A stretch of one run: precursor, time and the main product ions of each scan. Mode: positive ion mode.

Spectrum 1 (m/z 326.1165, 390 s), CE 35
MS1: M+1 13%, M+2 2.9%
{289.8234, 20.53};{282.1142, 100.00};{272.1133, 6.26};{270.2008, 5.50}

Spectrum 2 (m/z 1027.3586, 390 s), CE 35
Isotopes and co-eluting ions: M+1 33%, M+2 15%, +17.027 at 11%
{914.2780, 100.00};{605.1096, 17.70};{593.7197, 83.54}

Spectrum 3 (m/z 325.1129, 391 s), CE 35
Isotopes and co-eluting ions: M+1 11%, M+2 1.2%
{307.0413, 7.81};{288.9223, 100.00};{288.2463, 17.63};{271.0320, 33.01};{268.2055, 11.63};{258.8989, 14.45};{253.1744, 9.11};{247.0145, 5.22};{162.9322, 24.61};{145.1710, 14.16};{127.0774, 10.68}

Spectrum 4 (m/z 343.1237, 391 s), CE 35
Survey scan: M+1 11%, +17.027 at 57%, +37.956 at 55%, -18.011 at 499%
{327.0010, 13.29};{325.8665, 56.01};{324.9775, 100.00};{315.9659, 12.23};{301.9388, 10.69};{299.1404, 12.07};{282.2133, 10.70};{280.2552, 36.16};{180.1030, 15.38};{164.1726, 7.22}

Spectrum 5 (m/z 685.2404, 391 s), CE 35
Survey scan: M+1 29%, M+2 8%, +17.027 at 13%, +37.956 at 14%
{666.9110, 22.27};{429.9586, 100.00};{429.1392, 94.34};{356.1534, 17.86};{354.9162, 93.31};{251.7829, 56.69}

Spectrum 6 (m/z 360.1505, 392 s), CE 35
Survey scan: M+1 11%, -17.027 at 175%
{342.8999, 75.20};{342.2216, 13.15};{324.9266, 100.00};{324.2823, 20.03};{307.0052, 14.14};{288.9210, 21.50};{276.7245, 6.71};{198.1169, 7.66};{180.1608, 7.77};{162.9089, 5.01};{145.0252, 6.86};{127.1011, 4.02}

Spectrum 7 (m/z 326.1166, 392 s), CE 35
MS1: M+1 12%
{307.8303, 4.74};{289.8318, 17.59};{289.1734, 4.18};{282.0724, 100.00};{272.0275, 5.81}

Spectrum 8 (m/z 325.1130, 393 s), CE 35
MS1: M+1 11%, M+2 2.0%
{307.0090, 6.05};{288.9266, 100.00};{288.1927, 20.23};{270.9346, 35.62};{268.1362, 11.15};{259.0497, 11.13};{253.0152, 11.69};{246.9736, 4.40};{163.0089, 27.42};{145.0374, 15.60};{127.0834, 13.96}

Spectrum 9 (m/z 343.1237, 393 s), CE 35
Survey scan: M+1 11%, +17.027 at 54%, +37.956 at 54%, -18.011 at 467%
{324.8805, 100.00};{315.8734, 5.31};{310.9809, 8.00};{289.7729, 7.03};{275.2209, 4.46};{273.8502, 15.25};{254.1224, 14.94};{214.1569, 13.28};{189.2142, 13.64};{181.2083, 5.35};{180.0474, 9.59};{164.1989, 12.70};{128.0236, 11.76};{127.1329, 12.67}

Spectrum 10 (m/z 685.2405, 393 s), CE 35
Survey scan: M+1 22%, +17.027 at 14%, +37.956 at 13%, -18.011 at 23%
{667.2495, 14.07};{643.1832, 45.90};{639.6232, 53.32};{624.3104, 35.72};{606.2260, 21.67};{603.8221, 11.88};{522.9568, 10.86};{487.7133, 51.27};{486.5023, 40.87};{441.6622, 100.00};{356.2350, 28.76};{342.8024, 38.33};{326.0254, 12.83}

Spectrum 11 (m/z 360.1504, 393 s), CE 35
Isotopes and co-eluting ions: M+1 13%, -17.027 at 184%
{342.8583, 52.88};{342.1014, 10.56};{324.7466, 100.00};{306.9614, 8.50};{288.8157, 13.12};{198.1828, 4.43};{180.1350, 4.18};{162.9579, 6.87}

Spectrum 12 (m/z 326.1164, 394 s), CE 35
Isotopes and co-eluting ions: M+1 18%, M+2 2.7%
{308.0336, 4.09};{290.0508, 20.45};{282.0137, 100.00};{272.0762, 7.69};{270.3125, 4.52}

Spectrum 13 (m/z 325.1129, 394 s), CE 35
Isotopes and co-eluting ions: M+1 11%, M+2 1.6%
{306.9052, 7.87};{288.9233, 100.00};{288.3180, 17.47};{270.9511, 32.47};{268.1733, 10.33};{259.0864, 7.89};{252.9861, 10.38};{247.0540, 4.92};{163.0037, 27.73};{145.0132, 13.98};{127.1150, 13.04}

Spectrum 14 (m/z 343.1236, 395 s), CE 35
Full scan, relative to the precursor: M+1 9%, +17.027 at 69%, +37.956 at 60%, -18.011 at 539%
{328.3246, 14.98};{326.9875, 9.21};{325.8448, 17.48};{325.0391, 100.00};{306.7209, 18.71};{289.7647, 11.79};{288.7976, 57.42};{279.0831, 20.36};{274.1300, 8.69};{271.1553, 9.21};{175.1706, 23.78};{157.0558, 6.15}

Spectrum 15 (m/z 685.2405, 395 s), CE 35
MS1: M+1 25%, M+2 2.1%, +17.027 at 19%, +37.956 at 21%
{609.3667, 21.90};{514.2488, 27.54};{505.0492, 56.88};{487.2815, 15.39};{429.8496, 12.07};{428.8263, 28.66};{342.8646, 64.36};{342.0683, 58.69};{272.2385, 100.00}

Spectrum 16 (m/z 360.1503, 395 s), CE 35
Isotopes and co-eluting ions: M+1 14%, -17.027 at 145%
{342.6859, 88.28};{325.0685, 100.00};{324.4018, 42.29};{306.8739, 15.03};{306.1093, 4.44};{289.0332, 15.87};{198.0954, 5.72};{180.0721, 6.64};{127.0258, 5.08}

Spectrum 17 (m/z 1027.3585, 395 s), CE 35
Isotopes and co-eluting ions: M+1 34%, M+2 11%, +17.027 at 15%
{941.7051, 100.00}

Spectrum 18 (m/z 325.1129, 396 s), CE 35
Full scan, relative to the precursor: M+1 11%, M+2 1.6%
{307.1431, 5.09};{288.7909, 100.00};{271.1769, 23.68};{268.1862, 13.35};{258.9693, 12.57};{253.0365, 9.22};{247.1033, 4.16};{163.0834, 18.77};{145.1105, 11.58};{127.1061, 10.16}

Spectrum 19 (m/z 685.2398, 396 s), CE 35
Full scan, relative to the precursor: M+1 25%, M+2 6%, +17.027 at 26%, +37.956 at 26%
{666.9704, 100.00};{487.8914, 71.88};{358.8276, 57.32};{343.1945, 41.94};{341.2436, 21.48};{325.0781, 24.41};{290.0485, 31.01}

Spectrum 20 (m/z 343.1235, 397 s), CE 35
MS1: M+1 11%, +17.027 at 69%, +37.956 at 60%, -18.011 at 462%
{325.0148, 12.74};{316.0688, 9.73};{315.0764, 21.02};{314.3846, 16.94};{299.8153, 8.22};{282.7260, 18.75};{280.1968, 100.00};{279.1400, 24.63};{253.0102, 52.25};{218.0351, 14.98}

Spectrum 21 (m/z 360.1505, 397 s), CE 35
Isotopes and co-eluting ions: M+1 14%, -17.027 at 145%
{342.8005, 56.35};{341.9897, 6.62};{325.0232, 100.00};{324.3779, 30.83};{306.6999, 14.51};{288.9149, 21.23};{198.0159, 5.19};{180.0418, 5.19}

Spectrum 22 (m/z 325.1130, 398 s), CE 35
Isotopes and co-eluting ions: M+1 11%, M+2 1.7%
{307.0456, 7.51};{288.8898, 100.00};{288.1539, 16.52};{270.9877, 32.23};{269.2006, 8.82};{268.1756, 28.98};{259.0234, 10.81};{253.0167, 11.84};{247.0269, 4.04};{163.0276, 24.04};{145.1085, 14.15};{127.0592, 12.15}

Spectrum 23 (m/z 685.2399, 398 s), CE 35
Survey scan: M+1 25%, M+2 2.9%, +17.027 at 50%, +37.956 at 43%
{657.2786, 33.23};{581.8978, 34.13};{523.3290, 64.06};{486.6744, 100.00};{326.2836, 71.88};{324.9880, 98.63}

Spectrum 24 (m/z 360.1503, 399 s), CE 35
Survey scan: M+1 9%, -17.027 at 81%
{342.8773, 60.30};{342.1224, 11.34};{324.8737, 100.00};{324.0294, 11.21};{306.8144, 9.12};{288.8661, 11.29};{197.9959, 7.01};{180.1098, 8.17};{163.0804, 4.63}

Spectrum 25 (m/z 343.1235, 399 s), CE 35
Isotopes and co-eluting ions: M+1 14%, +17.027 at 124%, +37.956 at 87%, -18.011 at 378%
{324.9498, 100.00};{314.1064, 32.64};{284.3019, 11.23};{279.8159, 11.94};{277.9865, 10.46};{273.0127, 50.34};{243.1624, 13.53};{235.8045, 12.40};{204.2551, 14.62};{186.1737, 14.43}

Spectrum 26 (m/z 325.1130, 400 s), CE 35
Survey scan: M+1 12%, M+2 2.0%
{307.1151, 6.18};{288.8199, 100.00};{270.9816, 24.52};{269.2815, 14.50};{268.2079, 45.26};{258.8589, 14.42};{252.9614, 10.28};{162.9214, 23.06};{145.0302, 12.32};{127.1190, 10.34}

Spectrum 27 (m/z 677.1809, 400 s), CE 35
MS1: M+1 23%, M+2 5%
{334.9674, 100.00}

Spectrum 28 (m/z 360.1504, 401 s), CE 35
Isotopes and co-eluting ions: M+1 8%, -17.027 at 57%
{343.3718, 4.36};{342.6996, 94.82};{325.0446, 100.00};{307.0130, 13.62};{289.0186, 10.96};{198.2206, 11.82};{180.2121, 10.96};{162.9438, 5.74};{127.1142, 5.77}

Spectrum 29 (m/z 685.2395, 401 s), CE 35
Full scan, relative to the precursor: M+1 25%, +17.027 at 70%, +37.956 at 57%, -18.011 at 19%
{667.1155, 100.00};{666.4263, 29.54};{639.2226, 10.84};{622.4866, 72.27};{607.4240, 28.34};{522.9631, 37.67};{505.0396, 51.03};{493.1206, 25.88};{486.5769, 17.70};{428.9351, 62.26};{384.4077, 29.93};{341.8401, 14.16};{325.0858, 41.36}

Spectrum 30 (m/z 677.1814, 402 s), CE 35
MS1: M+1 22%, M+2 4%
{659.3134, 9.03};{566.2859, 9.63};{554.0106, 17.83};{514.0702, 7.50};{496.0993, 5.22};{335.1467, 100.00}

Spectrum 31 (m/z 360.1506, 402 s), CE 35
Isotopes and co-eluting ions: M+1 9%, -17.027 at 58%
{342.9450, 47.12};{342.3152, 10.39};{324.9116, 100.00};{324.0547, 5.83};{306.9413, 4.21};{289.1208, 8.71};{288.2383, 6.11};{258.7435, 4.50};{198.0087, 8.86};{180.0719, 5.76}

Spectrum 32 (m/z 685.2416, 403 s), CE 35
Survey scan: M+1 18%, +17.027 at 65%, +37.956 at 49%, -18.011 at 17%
{668.4066, 8.40};{485.8888, 10.47};{463.2870, 40.14};{430.1039, 100.00};{429.0952, 74.27}

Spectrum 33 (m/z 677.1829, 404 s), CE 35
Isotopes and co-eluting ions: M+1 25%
{617.2233, 63.48};{454.8379, 64.75};{335.2952, 100.00}

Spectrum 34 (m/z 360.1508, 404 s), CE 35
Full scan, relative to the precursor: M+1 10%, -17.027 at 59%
{342.7708, 86.72};{341.7740, 6.94};{324.8100, 100.00};{306.9951, 9.38};{288.9226, 12.90};{276.8450, 7.20};{264.1852, 6.35};{198.2314, 6.63};{180.1285, 5.94};{163.0476, 4.15};{144.9561, 4.69}

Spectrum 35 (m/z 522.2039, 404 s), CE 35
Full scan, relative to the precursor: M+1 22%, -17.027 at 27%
{504.7402, 16.11};{504.0106, 6.09};{486.8385, 27.61};{486.0049, 7.93};{342.8454, 52.54};{342.1899, 8.35};{324.9369, 100.00};{324.2105, 15.69};{306.7507, 9.21};{288.8914, 23.75};{271.0801, 5.12};{258.7971, 5.73}

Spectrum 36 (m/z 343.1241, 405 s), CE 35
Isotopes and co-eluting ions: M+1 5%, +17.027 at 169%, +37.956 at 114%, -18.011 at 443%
{333.7950, 12.18};{327.1105, 21.94};{325.1614, 34.40};{315.8630, 100.00};{314.6576, 88.09};{307.0581, 8.31};{300.6954, 13.07};{298.0740, 6.37};{297.1663, 52.98};{289.9318, 19.53};{279.7973, 19.87};{268.3316, 8.34};{264.9846, 17.79};{252.7965, 56.45};{251.2169, 14.69};{227.1055, 13.06};{181.0919, 13.24};{164.0038, 15.77}

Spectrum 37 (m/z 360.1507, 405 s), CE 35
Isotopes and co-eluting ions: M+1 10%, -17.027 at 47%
{342.7525, 65.33};{341.8669, 6.99};{324.9608, 100.00};{324.2389, 13.95};{306.7599, 12.85};{289.0052, 14.23};{276.7498, 5.86};{198.1318, 8.44};{180.1479, 5.06}

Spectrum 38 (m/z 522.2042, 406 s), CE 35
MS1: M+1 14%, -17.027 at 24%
{504.7319, 13.57};{504.0236, 4.11};{486.7997, 25.20};{486.1950, 13.43};{342.9228, 37.77};{342.2712, 12.76};{324.8991, 100.00};{288.8478, 16.33};{163.1748, 5.65}

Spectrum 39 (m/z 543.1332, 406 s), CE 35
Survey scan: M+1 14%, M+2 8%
{381.1019, 100.00};{363.1569, 61.28}

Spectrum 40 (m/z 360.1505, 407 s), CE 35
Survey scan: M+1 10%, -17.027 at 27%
{342.7315, 64.70};{341.7086, 4.93};{325.0228, 100.00};{324.3574, 27.64};{306.8709, 14.01};{288.9755, 12.63};{258.9558, 5.24};{198.1816, 7.90};{180.0722, 12.81};{163.0712, 4.39}

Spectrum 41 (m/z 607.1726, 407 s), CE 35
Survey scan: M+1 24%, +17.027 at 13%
{396.2138, 4.12};{395.2861, 100.00};{363.2191, 9.34}

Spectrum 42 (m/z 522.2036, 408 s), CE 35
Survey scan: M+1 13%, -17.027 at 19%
{504.5245, 22.06};{342.8793, 32.98};{342.1595, 11.07};{325.0684, 100.00};{324.3688, 9.92};{288.9525, 21.04};{163.1170, 5.26}

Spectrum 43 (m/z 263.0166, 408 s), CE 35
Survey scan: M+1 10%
{245.0154, 100.00};{228.1290, 25.44};{227.0067, 28.86};{217.0221, 30.74};{148.1848, 8.17};{134.0735, 8.88};{130.1546, 7.04}

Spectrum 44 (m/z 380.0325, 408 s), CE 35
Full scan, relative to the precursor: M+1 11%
{311.9794, 100.00}

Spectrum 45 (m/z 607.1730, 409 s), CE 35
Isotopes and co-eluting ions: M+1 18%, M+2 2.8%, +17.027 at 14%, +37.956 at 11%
{395.2283, 100.00};{363.2126, 9.01}

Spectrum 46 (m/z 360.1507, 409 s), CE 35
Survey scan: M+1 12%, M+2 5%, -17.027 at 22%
{342.7880, 49.61};{342.0544, 17.75};{324.9596, 100.00};{324.3539, 30.40};{306.7303, 15.01};{288.7830, 15.48};{198.1227, 7.25};{180.1002, 6.24};{162.9003, 8.34}

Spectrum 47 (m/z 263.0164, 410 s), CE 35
{245.0142, 100.00};{228.0595, 15.20};{227.0435, 19.76};{217.1253, 24.77};{199.0553, 5.33};{148.1573, 6.70};{134.1108, 5.55}

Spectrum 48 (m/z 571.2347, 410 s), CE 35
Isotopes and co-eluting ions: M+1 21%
{561.3652, 4.07};{552.9615, 27.39};{542.3606, 7.81};{541.6400, 44.87};{425.1756, 21.34};{407.0803, 8.33};{368.1384, 12.96};{350.1467, 100.00};{222.0341, 8.36};{204.1369, 92.29}

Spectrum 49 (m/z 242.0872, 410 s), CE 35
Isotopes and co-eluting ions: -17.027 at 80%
{224.9559, 31.88};{224.0646, 100.00};{198.0921, 56.98};{196.0460, 4.06};{189.0276, 11.56};{180.1338, 25.17};{156.1827, 15.80};{110.0651, 18.38}

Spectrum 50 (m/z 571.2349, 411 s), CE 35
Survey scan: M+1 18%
{561.3748, 4.65};{553.2535, 25.15};{552.5994, 5.89};{542.0334, 30.64};{541.2496, 24.88};{539.5221, 5.40};{425.1011, 21.12};{424.4803, 5.04};{407.0491, 12.30};{368.1547, 19.10};{350.0419, 100.00};{222.1321, 9.44};{204.0354, 88.87};{186.0862, 6.09}

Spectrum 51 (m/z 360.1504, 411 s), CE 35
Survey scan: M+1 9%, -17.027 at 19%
{342.8617, 40.75};{342.2053, 19.07};{325.0009, 100.00};{324.3721, 12.65};{306.8173, 10.61};{288.9924, 10.69};{276.7177, 4.46};{198.1129, 6.19};{180.0379, 9.32};{145.1007, 4.01};{136.0187, 10.96};{119.0326, 4.55}

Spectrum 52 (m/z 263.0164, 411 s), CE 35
{245.0411, 100.00};{227.9893, 24.00};{226.9909, 21.62};{217.0923, 31.84};{199.1597, 5.00};{148.1413, 10.05};{134.1777, 4.17};{130.1491, 4.46}

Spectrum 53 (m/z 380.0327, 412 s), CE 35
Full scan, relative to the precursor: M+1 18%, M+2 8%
{311.9547, 100.00}

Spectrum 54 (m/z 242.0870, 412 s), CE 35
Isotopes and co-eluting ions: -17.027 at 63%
{234.0578, 8.10};{232.8703, 4.43};{225.0844, 31.05};{224.1480, 100.00};{206.1386, 14.59};{204.0045, 5.09};{198.0954, 37.43};{196.0923, 7.76};{195.2520, 4.50};{193.1501, 6.84};{189.2054, 12.36};{180.0181, 23.39};{164.0668, 9.78};{156.1192, 22.40};{152.0703, 9.75};{131.1589, 4.07}

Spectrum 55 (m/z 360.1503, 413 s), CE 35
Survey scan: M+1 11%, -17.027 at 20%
{342.7624, 64.99};{342.0500, 31.08};{341.2625, 5.26};{325.0675, 100.00};{306.9679, 20.73};{289.0313, 6.39};{288.3589, 5.57};{285.2804, 4.61};{276.8080, 9.78};{272.1417, 42.75};{264.1485, 7.92};{259.0973, 4.05};{244.2328, 5.96};{198.0302, 14.48};{180.1665, 7.04};{163.0797, 7.92};{136.0375, 20.62};{119.0367, 20.28}

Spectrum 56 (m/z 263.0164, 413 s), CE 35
{246.1888, 10.91};{244.9888, 100.00};{228.0360, 24.96};{227.0405, 24.69};{217.0599, 31.20};{199.1438, 6.56};{148.0966, 7.37};{134.0985, 7.40};{130.1643, 6.90}

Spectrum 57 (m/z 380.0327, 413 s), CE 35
{311.9209, 100.00}

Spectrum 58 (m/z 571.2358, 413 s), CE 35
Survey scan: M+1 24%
{561.9665, 6.04};{561.3643, 4.06};{553.1061, 28.88};{542.5899, 25.02};{541.5336, 89.06};{540.4216, 4.40};{539.5031, 4.54};{506.0601, 11.07};{424.8826, 21.92};{406.8918, 7.66};{367.7527, 10.21};{350.0983, 100.00};{222.0850, 6.70};{204.1571, 77.88}

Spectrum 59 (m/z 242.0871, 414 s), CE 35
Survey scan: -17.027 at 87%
{234.2070, 19.71};{224.9155, 15.84};{224.1578, 100.00};{219.7477, 8.98};{214.0586, 23.16};{206.1059, 16.05};{204.1517, 13.00};{199.1544, 11.35};{198.1336, 6.74};{196.0556, 46.58};{170.1230, 9.14};{168.9588, 20.83};{168.0377, 27.66};{149.8987, 10.02};{144.1267, 12.21};{130.0870, 19.86};{129.1429, 6.64};{110.0660, 16.42}

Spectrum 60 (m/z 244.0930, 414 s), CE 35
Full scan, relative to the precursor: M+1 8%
{112.0739, 100.00}

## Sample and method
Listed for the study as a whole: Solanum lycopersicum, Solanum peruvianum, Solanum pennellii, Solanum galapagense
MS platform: LTQ-FT (Thermo Fisher Scientific)
Sample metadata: organism: Solanum peruvianum; cultivar: LA0372; tissue: fruit
Project: Comparison of fruit metabolites among tomato varieties 2
Accession: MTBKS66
